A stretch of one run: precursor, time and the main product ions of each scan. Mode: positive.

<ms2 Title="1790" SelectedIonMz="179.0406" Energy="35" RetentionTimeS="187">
<Mz>62.054 93.111 164.887 136.165 144.952 154.959</Mz>
<relInt>100 98 95 91 88 84</relInt>
</ms2>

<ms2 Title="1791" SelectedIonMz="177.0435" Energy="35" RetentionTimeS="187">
<Mz>173.532 173.557 173.521 173.567 170.501 173.510 81.551 116.891 60.119 53.174 108.594 138.566 84.590 109.274 69.710 165.055 70.595</Mz>
<relInt>100 42 40 37 33 33 30 30 29 29 27 27 26 26 26 25 24</relInt>
</ms2>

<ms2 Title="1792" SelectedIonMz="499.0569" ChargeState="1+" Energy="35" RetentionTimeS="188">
<Mz>88.064 179.041 177.044 71.037 90.061 285.049 181.038 287.044 105.091 73.034 232.044 124.041 126.038 283.051 290.957 189.240 134.985 107.088 352.429 152.070 92.050 54.919</Mz>
<relInt>100 69 51 30 26 17 16 8 8 7 6 6 4 4 4 4 4 3 3 3 3 3</relInt>
</ms2>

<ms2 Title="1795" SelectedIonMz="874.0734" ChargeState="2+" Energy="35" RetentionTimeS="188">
<Mz>338.052 340.049 285.048 179.041 177.044 287.045 446.055 473.556 472.558 365.551 393.052 339.050 471.559 312.548 391.055 283.051 336.054 499.058 500.058 366.550 342.045 444.058</Mz>
<relInt>100 90 73 60 57 52 49 45 43 40 39 38 33 30 30 30 28 27 26 24 22 21</relInt>
</ms2>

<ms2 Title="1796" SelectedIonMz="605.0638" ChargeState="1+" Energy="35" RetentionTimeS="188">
<Mz>285.048 177.044 179.041 88.064 283.051 338.052 287.045 340.049 336.054 71.037 90.061 181.038 446.056 232.045 105.091 393.051 444.057 391.055 457.136 230.048 507.232 499.060</Mz>
<relInt>100 72 57 52 41 41 33 21 19 17 13 10 9 9 7 6 6 5 5 5 4 4</relInt>
</ms2>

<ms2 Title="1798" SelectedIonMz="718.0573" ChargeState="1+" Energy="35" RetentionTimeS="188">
<Mz>287.045 179.041 285.048 289.042 181.038 88.064 340.048 90.061 342.045 177.044 288.041 71.038 180.038 338.052 291.039 234.042 341.045 290.038 290.003 283.051 286.045 73.035</Mz>
<relInt>100 81 64 50 47 42 39 31 29 27 25 18 15 13 12 12 12 12 11 11 11 11</relInt>
</ms2>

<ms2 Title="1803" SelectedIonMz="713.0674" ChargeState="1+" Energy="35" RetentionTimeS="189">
<Mz>179.041 177.044 338.052 340.049 181.038 285.048 287.045 283.051 336.055 342.046 88.064 232.045 289.042 105.091 71.037 141.068</Mz>
<relInt>100 89 28 23 22 21 12 9 8 5 2 2 1 1 1 1</relInt>
</ms2>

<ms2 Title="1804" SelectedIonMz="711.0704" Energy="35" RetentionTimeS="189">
<Mz>285.048 177.044 283.051 179.041 338.052 88.064 287.045 336.055 71.037 340.049 230.048 232.045 90.061 181.038 391.055 194.071 73.035 196.068 105.091 393.052 124.041 234.042</Mz>
<relInt>100 80 70 54 41 30 25 20 18 14 10 9 6 6 5 4 4 3 2 2 2 1</relInt>
</ms2>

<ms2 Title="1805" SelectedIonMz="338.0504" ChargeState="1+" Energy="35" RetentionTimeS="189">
<Mz>88.064 71.037 177.044 90.061 179.041 124.041 247.902 114.015 140.177</Mz>
<relInt>100 35 31 24 24 23 18 17 17</relInt>
</ms2>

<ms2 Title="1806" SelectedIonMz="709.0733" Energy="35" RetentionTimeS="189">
<Mz>283.051 177.044 285.048 336.055 88.064 338.052 179.041 71.037 230.048 232.045 194.071 391.055 389.058 90.061 105.091 124.041 247.074 73.035 196.067</Mz>
<relInt>100 87 59 31 31 27 27 15 12 5 4 3 3 2 2 2 1 1 1</relInt>
</ms2>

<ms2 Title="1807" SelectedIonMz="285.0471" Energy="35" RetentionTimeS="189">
<Mz>82.191 137.024 76.966 105.782 128.709 89.562 61.171 128.226</Mz>
<relInt>100 82 73 71 70 69 68 66</relInt>
</ms2>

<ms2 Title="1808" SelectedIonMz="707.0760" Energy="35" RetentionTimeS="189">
<Mz>283.051 177.044 336.055 88.064 230.048 71.037 389.058 194.071 105.091 124.041</Mz>
<relInt>100 64 35 26 10 9 5 4 2 2</relInt>
</ms2>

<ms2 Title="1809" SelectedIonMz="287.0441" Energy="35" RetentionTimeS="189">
<Mz>173.535 132.660 87.145 76.804 69.149 237.593 78.977 63.363 73.774 141.209 124.438 91.220 117.868 189.266 107.720</Mz>
<relInt>100 48 48 47 47 47 45 44 43 43 42 42 40 39 37</relInt>
</ms2>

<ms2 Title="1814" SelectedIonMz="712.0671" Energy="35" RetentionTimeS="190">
<Mz>285.048 177.044 179.041 283.051 338.052 88.064 287.045 340.049 71.037 336.055 339.049 286.044 284.047 90.061 181.038 232.045 391.055 337.053 178.041 230.048 180.038 393.052</Mz>
<relInt>100 79 61 60 51 46 42 27 22 19 16 15 13 11 11 10 9 9 8 7 6 6</relInt>
</ms2>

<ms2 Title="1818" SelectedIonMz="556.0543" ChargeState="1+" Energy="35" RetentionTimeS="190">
<Mz>287.045 179.041 88.064 181.038 340.048 177.044 285.048 90.061 342.046 289.042 71.037 291.037 150.002 338.050 200.761 445.963 258.282 75.898 64.891 63.059</Mz>
<relInt>100 92 58 51 47 47 45 37 37 33 31 15 15 14 13 13 12 11 11 10</relInt>
</ms2>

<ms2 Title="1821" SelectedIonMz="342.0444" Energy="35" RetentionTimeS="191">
<Mz>88.064 90.061 145.077 155.967 85.076 131.122 168.850</Mz>
<relInt>100 91 66 61 61 60 60</relInt>
</ms2>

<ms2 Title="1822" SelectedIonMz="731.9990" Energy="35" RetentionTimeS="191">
<Mz>108.993 91.967 305.977 358.981 303.980 197.974 356.984 199.971 360.978 110.991 307.975 252.974 250.977 126.020 93.964 109.977 55.990 201.968 215.001 216.997 128.018 58.955</Mz>
<relInt>100 68 68 56 52 40 27 27 23 19 18 17 13 11 10 6 4 4 3 2 2 2</relInt>
</ms2>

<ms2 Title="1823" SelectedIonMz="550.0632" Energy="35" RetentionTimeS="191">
<Mz>177.044 283.051 285.048 88.064 179.041 338.052 336.054 71.037 90.061 230.048 391.055 340.049 347.252 232.045 108.079 62.056 542.556 84.939 194.071 55.916</Mz>
<relInt>100 88 67 48 34 32 29 26 10 8 7 7 6 6 6 6 6 5 5 5</relInt>
</ms2>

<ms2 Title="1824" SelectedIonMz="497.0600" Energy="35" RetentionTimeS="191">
<Mz>88.064 177.044 179.041 71.037 283.051 285.048 105.090 124.041 90.061 232.045 61.014 282.197 391.234 73.034 261.120</Mz>
<relInt>100 90 50 35 14 11 10 10 9 7 5 5 5 5 5</relInt>
</ms2>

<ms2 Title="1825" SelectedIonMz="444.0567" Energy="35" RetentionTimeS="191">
<Mz>88.064 71.038 177.044 179.041 90.061 105.090 79.967 263.322 405.991 411.684 392.401 285.047 73.960 121.049 160.820</Mz>
<relInt>100 42 35 24 20 8 6 5 5 5 5 5 5 5 4</relInt>
</ms2>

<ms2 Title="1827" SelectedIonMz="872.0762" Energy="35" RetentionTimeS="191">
<Mz>338.051 285.048 177.044 391.055 283.051 340.048 179.041 336.054 287.045 446.055 393.052 444.057 88.064 471.558 392.053 472.557 445.057 389.058 71.037 339.051 337.053 711.071</Mz>
<relInt>100 94 67 55 53 50 48 38 34 31 27 27 27 23 22 18 18 17 15 15 13 13</relInt>
</ms2>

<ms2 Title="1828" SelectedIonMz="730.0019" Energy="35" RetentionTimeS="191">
<Mz>108.993 303.981 91.967 356.984 305.978 197.974 358.981 250.977 199.971 110.991 252.974 126.020 93.964 109.977 432.199 272.860 243.298 270.252 229.090 508.582 59.006 78.878</Mz>
<relInt>100 71 62 55 52 51 48 23 19 11 10 9 9 5 3 3 3 2 2 2 2 2</relInt>
</ms2>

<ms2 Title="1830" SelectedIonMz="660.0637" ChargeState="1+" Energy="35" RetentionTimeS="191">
<Mz>285.048 287.045 179.041 88.064 177.044 283.051 340.049 338.052 90.061 232.045 71.037 289.043 181.038 342.046 73.035 620.322 120.911 402.900 120.069 403.149 281.787 268.909</Mz>
<relInt>100 74 55 50 42 36 24 23 14 14 13 12 9 7 7 6 5 5 5 5 5 5</relInt>
</ms2>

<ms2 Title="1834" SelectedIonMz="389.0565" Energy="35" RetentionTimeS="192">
<Mz>177.044 88.064 124.126 71.037 263.173 185.059 219.987 292.804 165.897 108.062</Mz>
<relInt>100 98 58 57 57 56 55 53 52 50</relInt>
</ms2>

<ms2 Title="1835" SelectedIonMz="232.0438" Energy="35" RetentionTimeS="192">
<Mz>149.997 149.983 149.969 150.004 149.949</Mz>
<relInt>100 100 80 77 73</relInt>
</ms2>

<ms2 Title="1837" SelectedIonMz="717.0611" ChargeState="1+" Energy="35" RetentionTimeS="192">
<Mz>179.041 181.038 177.044 340.049 287.045 342.046 285.048 289.042 338.052 183.035 344.043 283.052 234.042 291.039 88.064 336.054 232.045</Mz>
<relInt>100 57 41 25 21 21 14 11 11 7 5 2 1 1 1 1 1</relInt>
</ms2>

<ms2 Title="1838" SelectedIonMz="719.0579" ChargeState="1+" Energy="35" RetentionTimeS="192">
<Mz>287.045 289.042 179.041 181.038 285.048 88.064 90.061 342.046 340.049 291.039 177.044 344.043 71.037 234.042 183.035 73.035 232.045 338.052 236.039 395.049 397.045 283.051</Mz>
<relInt>100 82 77 63 42 35 33 33 28 21 21 17 12 12 12 11 8 6 6 5 4 4</relInt>
</ms2>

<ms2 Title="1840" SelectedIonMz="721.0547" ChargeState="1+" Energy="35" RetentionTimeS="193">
<Mz>289.042 287.045 181.038 179.041 291.039 342.046 88.064 90.061 344.043 340.049 183.035 285.048 177.044 73.035 71.038 234.042 346.040 236.039 397.046 395.049 356.984 198.065</Mz>
<relInt>100 81 64 54 39 39 28 28 26 18 17 17 14 11 10 10 7 7 4 4 4 4</relInt>
</ms2>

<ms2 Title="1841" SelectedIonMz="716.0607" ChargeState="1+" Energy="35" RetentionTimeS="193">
<Mz>287.045 285.048 179.041 340.049 88.064 177.044 181.038 289.042 338.052 342.046 283.051 90.061 341.046 288.041 71.037 286.044 232.045 180.038 339.049 395.049 73.035 393.052</Mz>
<relInt>100 92 90 51 50 46 39 36 30 28 24 23 21 21 20 20 13 12 12 9 9 9</relInt>
</ms2>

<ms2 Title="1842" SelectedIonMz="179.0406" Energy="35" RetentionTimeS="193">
<Mz>173.548 81.035 132.014 150.011 82.438 136.716 56.238</Mz>
<relInt>100 51 45 43 42 42 40</relInt>
</ms2>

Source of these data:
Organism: Vibrio cholerae
Acquired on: Thermo Fusion Orbitrap
Strain: N16961 background
Method: hilic pos
Material: bacterial cells
Sample: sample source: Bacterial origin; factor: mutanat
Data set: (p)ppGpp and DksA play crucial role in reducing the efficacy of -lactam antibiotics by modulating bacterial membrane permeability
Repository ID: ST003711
